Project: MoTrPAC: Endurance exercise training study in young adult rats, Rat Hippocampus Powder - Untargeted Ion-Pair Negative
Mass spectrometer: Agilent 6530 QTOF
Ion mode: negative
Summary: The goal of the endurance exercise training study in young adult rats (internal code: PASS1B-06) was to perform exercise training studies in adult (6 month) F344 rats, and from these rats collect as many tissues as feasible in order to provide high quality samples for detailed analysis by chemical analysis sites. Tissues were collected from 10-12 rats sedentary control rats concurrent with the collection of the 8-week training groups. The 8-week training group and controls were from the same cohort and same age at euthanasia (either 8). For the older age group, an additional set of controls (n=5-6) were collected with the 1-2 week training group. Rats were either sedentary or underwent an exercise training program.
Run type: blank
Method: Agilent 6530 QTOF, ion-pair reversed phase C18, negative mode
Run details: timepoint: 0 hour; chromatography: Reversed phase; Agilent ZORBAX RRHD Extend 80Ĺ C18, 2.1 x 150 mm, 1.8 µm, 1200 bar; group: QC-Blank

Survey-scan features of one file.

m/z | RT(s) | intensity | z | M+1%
451.026 | 540 | 7.9e2 | - | -
59.014 | 541 | 1.6e3 | - | -
650.812 | 541 | 6.6e2 | - | -
425.971 | 542 | 1.1e3 | - | -
656.831 | 548 | 9.5e2 | - | -
87.045 | 549 | 7.7e2 | - | -
326.193 | 549 | 7.6e2 | - | -
415.056 | 550 | 7.9e2 | - | -
243.899 | 551 | 1.2e3 | - | -
409.040 | 551 | 7.4e2 | - | -
645.333 | 554 | 1.0e3 | - | -
132.924 | 555 | 1.3e3 | - | -
326.193 | 556 | 1.1e3 | - | -
381.008 | 561 | 1.3e3 | - | -
305.023 | 561 | 7.3e2 | - | -
996.739 | 563 | 8.8e2 | - | -
141.017 | 567 | 1.2e3 | - | -
689.359 | 567 | 1.1e3 | - | -
547.985 | 567 | 8.3e2 | - | -
692.334 | 567 | 6.9e2 | - | -
161.914 | 568 | 8.5e2 | - | -
231.943 | 569 | 8.8e2 | - | -
982.005 | 571 | 7.9e2 | - | -
649.364 | 574 | 6.9e2 | - | -
225.924 | 576 | 8.0e2 | - | -
826.786 | 577 | 7.8e2 | - | -
911.764 | 578 | 7.5e2 | - | -
741.809 | 579 | 1.2e3 | - | -
480.984 | 579 | 9.3e2 | - | -
283.265 | 579 | 7.6e2 | - | -
736.360 | 580 | 1.2e3 | - | -
733.388 | 580 | 1.1e3 | - | -
316.920 | 580 | 9.2e2 | - | -
255.233 | 583 | 7.1e2 | - | -
450.275 | 586 | 1.4e3 | - | -
219.041 | 586 | 1.1e3 | - | -
93.048 | 586 | 7.9e2 | - | -
222.016 | 587 | 9.9e2 | - | -
119.036 | 588 | 1.7e3 | - | -
375.226 | 588 | 1.0e3 | - | -
96.961 | 589 | 2.0e3 | - | -
780.386 | 589 | 8.9e2 | - | -
1062.019 | 590 | 1.7e3 | - | -
805.983 | 590 | 9.7e2 | - | -
955.972 | 591 | 1.3e3 | - | -
144.992 | 591 | 7.1e2 | - | -
280.159 | 591 | 7.1e2 | - | -
777.412 | 591 | 6.7e2 | - | -
424.126 | 592 | 1.1e3 | - | -
361.128 | 593 | 8.4e2 | - | -
824.413 | 598 | 1.1e3 | 1 | 37
587.006 | 598 | 7.9e2 | - | -
821.437 | 598 | 7.4e2 | - | -
217.003 | 599 | 8.0e2 | - | -
299.005 | 600 | 7.9e2 | - | -
358.196 | 603 | 7.1e2 | - | -
425.972 | 604 | 9.2e2 | - | -
511.018 | 606 | 9.7e2 | - | -
326.193 | 607 | 1.0e3 | - | -
868.441 | 607 | 9.1e2 | - | -
383.986 | 608 | 7.1e2 | - | -
359.032 | 610 | 9.3e2 | - | -
513.990 | 610 | 7.9e2 | - | -
507.975 | 610 | 6.7e2 | - | -
124.984 | 611 | 1.8e3 | - | -
352.244 | 611 | 9.4e2 | - | -
161.914 | 612 | 1.3e3 | - | -
390.000 | 612 | 1.1e3 | - | -
346.295 | 612 | 7.9e2 | - | -
545.013 | 614 | 8.2e2 | - | -
469.028 | 615 | 1.4e3 | - | -
255.233 | 615 | 8.7e2 | - | -
595.994 | 615 | 7.5e2 | - | -
472.003 | 616 | 1.0e3 | - | -
283.264 | 617 | 1.1e3 | - | -
143.991 | 618 | 1.5e3 | - | -
387.026 | 619 | 1.5e3 | - | -
982.018 | 620 | 8.5e2 | - | -
115.920 | 620 | 7.6e2 | - | -
305.023 | 621 | 1.2e3 | - | -
443.251 | 622 | 1.2e3 | - | -
764.555 | 623 | 1.0e3 | - | -
474.982 | 626 | 7.8e2 | - | -
761.581 | 627 | 6.7e2 | - | -
231.944 | 632 | 1.4e3 | - | -
588.105 | 632 | 9.1e2 | - | -
594.049 | 632 | 8.9e2 | - | -
959.267 | 633 | 1.7e3 | 1 | 62
735.239 | 633 | 1.6e3 | 1 | 56
965.217 | 633 | 1.5e3 | 1 | 55
449.120 | 633 | 1.4e3 | - | -
585.127 | 633 | 1.3e3 | - | -
984.223 | 633 | 8.1e2 | - | -
990.172 | 633 | 7.5e2 | - | -
1180.638 | 633 | 6.7e2 | - | -
871.247 | 634 | 1.4e3 | - | -
820.219 | 634 | 1.4e3 | 1 | 66
530.040 | 634 | 1.4e3 | - | -
679.028 | 634 | 1.2e3 | - | -
1103.361 | 634 | 1.1e3 | - | -
1024.954 | 634 | 1.1e3 | - | -
962.242 | 634 | 1.1e3 | - | -
1041.266 | 634 | 1.1e3 | - | -
1066.222 | 634 | 1.0e3 | - | -
1132.130 | 634 | 9.0e2 | - | -
616.101 | 634 | 8.5e2 | - | -
622.048 | 634 | 8.5e2 | - | -
902.221 | 634 | 8.2e2 | 1 | 77
1050.187 | 634 | 7.7e2 | - | -
537.071 | 634 | 7.4e2 | - | -
673.146 | 635 | 2.1e3 | 1 | 56
531.123 | 635 | 1.6e3 | - | -
817.242 | 635 | 1.4e3 | 1 | 48
452.093 | 635 | 1.2e3 | - | -
503.124 | 635 | 1.2e3 | - | -
962.174 | 635 | 1.1e3 | 1 | 49
1047.154 | 635 | 1.0e3 | - | -
905.200 | 635 | 1.0e3 | - | -
758.126 | 635 | 9.8e2 | - | -
619.073 | 635 | 7.8e2 | - | -
987.197 | 635 | 7.6e2 | - | -
981.250 | 635 | 7.3e2 | - | -
953.250 | 635 | 7.2e2 | 1 | 96
764.006 | 635 | 7.2e2 | - | -
493.093 | 635 | 7.1e2 | - | -
939.979 | 636 | 1.9e3 | 1 | 27
597.093 | 636 | 1.7e3 | 1 | 39
679.095 | 636 | 1.6e3 | - | -
676.120 | 636 | 1.5e3 | 1 | 44
682.069 | 636 | 1.5e3 | - | -
347.148 | 636 | 1.4e3 | - | -
1109.935 | 636 | 1.4e3 | - | -
534.095 | 636 | 1.2e3 | - | -
513.119 | 636 | 1.0e3 | - | -
933.963 | 636 | 9.5e2 | - | -
848.988 | 636 | 9.5e2 | - | -
755.150 | 636 | 9.3e2 | - | -
410.144 | 637 | 1.7e3 | - | -
432.127 | 637 | 1.2e3 | - | -
602.081 | 637 | 9.3e2 | - | -
820.769 | 637 | 8.8e2 | - | -
316.921 | 638 | 1.7e3 | - | -
429.149 | 638 | 1.2e3 | - | -
953.039 | 638 | 1.1e3 | - | -
1081.718 | 639 | 2.1e3 | - | -
486.876 | 639 | 1.8e3 | - | -
735.791 | 639 | 8.3e2 | - | -
1166.697 | 640 | 1.5e3 | - | -
225.926 | 640 | 1.2e3 | - | -
884.745 | 640 | 8.7e2 | - | -
650.812 | 641 | 9.6e2 | - | -
905.744 | 641 | 8.2e2 | - | -
231.942 | 644 | 8.6e2 | - | -
162.983 | 649 | 1.1e3 | - | -
255.232 | 652 | 1.1e3 | - | -
1122.993 | 660 | 7.1e2 | - | -
352.246 | 662 | 9.7e2 | - | -
225.926 | 662 | 7.2e2 | - | -
141.017 | 668 | 9.1e2 | - | -
99.926 | 672 | 1.4e3 | - | -
379.296 | 672 | 7.9e2 | - | -
241.010 | 673 | 1.7e3 | - | -
459.195 | 673 | 1.3e3 | - | -
223.020 | 673 | 1.1e3 | - | -
116.928 | 674 | 2.1e3 | - | -
395.149 | 674 | 1.9e3 | - | -
131.945 | 674 | 1.6e3 | - | -
378.195 | 674 | 7.4e2 | - | -
130.992 | 675 | 1.8e3 | - | -
186.982 | 677 | 8.6e2 | - | -
396.153 | 677 | 7.9e2 | - | -
209.005 | 677 | 7.3e2 | - | -
491.200 | 677 | 7.0e2 | - | -
162.998 | 678 | 9.9e2 | - | -
175.981 | 678 | 7.8e2 | - | -
401.339 | 679 | 9.6e2 | - | -
133.924 | 679 | 8.8e2 | - | -
128.949 | 680 | 9.4e2 | - | -
1038.019 | 681 | 1.5e3 | 1 | 39
820.771 | 681 | 7.0e2 | - | -
990.721 | 682 | 1.4e3 | - | -
1122.997 | 682 | 1.3e3 | - | -
953.041 | 682 | 1.3e3 | - | -
868.064 | 682 | 1.1e3 | - | -
1160.677 | 682 | 1.1e3 | - | -
905.744 | 682 | 9.7e2 | - | -
982.016 | 682 | 9.0e2 | - | -
1151.909 | 682 | 6.7e2 | - | -
1075.702 | 683 | 9.0e2 | - | -
225.925 | 684 | 1.0e3 | - | -
735.789 | 684 | 7.7e2 | - | -
799.768 | 684 | 6.9e2 | - | -
650.815 | 684 | 6.7e2 | - | -
161.913 | 687 | 1.6e3 | - | -
340.305 | 688 | 7.7e2 | - | -
339.302 | 689 | 1.9e3 | - | -
328.198 | 689 | 1.2e3 | - | -
415.213 | 689 | 8.3e2 | - | -
491.199 | 689 | 6.9e2 | - | -
882.080 | 692 | 2.1e3 | - | -
